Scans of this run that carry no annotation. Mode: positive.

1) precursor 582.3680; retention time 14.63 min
[89.059,5] [106.950,3] [127.036,4] [132.071,3] [175.090,3] [177.106,4] [178.010,4] [226.918,3]
[226.950,5] [233.196,4] [242.921,3] [259.112,5] [276.150,3] [314.022,3] [332.163,3] [346.188,3]
[378.896,5] [397.239,3] [420.849,4] [527.230,4] [571.830,6] [574.882,15] [575.894,3] [579.349,3]
[579.416,6] [579.848,6] [580.355,7] [582.367,100]

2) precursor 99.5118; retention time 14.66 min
[87.007,4] [88.004,33] [89.004,4] [90.988,6] [97.008,100] [98.006,35]

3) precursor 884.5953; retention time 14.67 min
[83.021,7] [87.042,7] [117.064,10] [119.048,8] [133.084,16] [135.114,11] [175.085,10] [177.107,8]
[209.145,8] [232.928,6] [232.959,7] [233.186,15] [257.142,8] [277.165,7] [277.216,8] [278.209,11]
[294.920,7] [323.188,8] [400.742,7] [441.243,7] [706.464,8] [723.634,7] [835.828,8] [864.856,9]
[867.571,18] [868.575,14] [877.045,7] [884.589,100]

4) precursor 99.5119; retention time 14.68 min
[79.003,2] [88.004,41] [89.002,20] [92.945,6] [93.955,2] [94.030,4] [97.008,100] [97.063,5]
[97.968,2] [98.006,35]

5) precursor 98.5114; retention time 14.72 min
[87.004,92] [88.002,15] [88.969,5] [89.005,9] [95.015,7] [96.009,77] [97.009,100]

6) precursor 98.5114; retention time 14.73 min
[77.999,2] [84.944,2] [85.025,2] [86.007,3] [87.003,100] [87.115,2] [88.004,6] [89.961,3]
[90.946,4] [96.010,72] [97.008,16]

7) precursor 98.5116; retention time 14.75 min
[77.997,7] [78.991,2] [80.908,5] [86.008,5] [87.004,100] [87.061,3] [87.114,8] [88.005,7]
[89.002,2] [90.949,5] [95.013,3] [96.008,96] [97.008,26]

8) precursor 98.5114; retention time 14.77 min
[78.000,4] [82.959,2] [86.007,3] [87.004,100] [88.005,9] [88.023,2] [88.111,3] [89.126,2]
[90.945,6] [92.948,4] [95.007,4] [95.860,1] [95.986,2] [96.009,91] [97.007,10]

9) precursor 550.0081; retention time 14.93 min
[90.947,2] [105.031,3] [113.963,4] [115.955,5] [133.968,13] [151.977,5] [152.014,2] [183.898,2]
[245.942,4] [247.937,3] [299.921,4] [319.931,3] [339.916,3] [349.818,3] [362.929,4] [431.501,3]
[451.731,3] [474.937,3] [485.698,3] [508.656,3] [525.996,10] [526.501,4] [526.991,100] [527.483,24]
[527.987,15] [528.497,3] [537.530,4] [540.494,2]

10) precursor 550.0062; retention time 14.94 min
[111.954,4] [115.956,13] [133.969,27] [151.980,13] [246.932,4] [266.908,7] [299.923,6] [321.920,4]
[330.881,4] [377.219,4] [379.801,4] [421.280,4] [468.840,4] [471.492,7] [474.101,4] [482.683,4]
[493.201,4] [509.998,4] [525.998,8] [526.472,5] [526.990,100] [527.486,13] [527.757,3] [527.993,24]
[528.499,6] [536.999,10] [537.993,6] [539.002,5]

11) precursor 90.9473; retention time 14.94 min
[86.983,14] [87.004,100] [88.004,32] [88.022,24] [90.947,21]

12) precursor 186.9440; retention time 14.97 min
[86.955,8] [104.951,8] [105.936,14] [108.956,8] [116.953,6] [117.934,9] [117.976,8] [118.940,7]
[121.946,7] [123.944,16] [128.950,39] [129.950,7] [134.968,7] [135.934,8] [136.952,33] [141.957,16]
[145.922,9] [145.949,6] [146.011,10] [146.962,16] [158.963,7] [159.934,10] [159.968,11] [163.931,12]
[163.967,8] [165.944,9] [179.953,12] [181.950,100]

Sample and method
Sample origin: Citrus sinensis
Acquired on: maXis 4G
This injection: material: leaf; extract: ethanol (100%)
Study: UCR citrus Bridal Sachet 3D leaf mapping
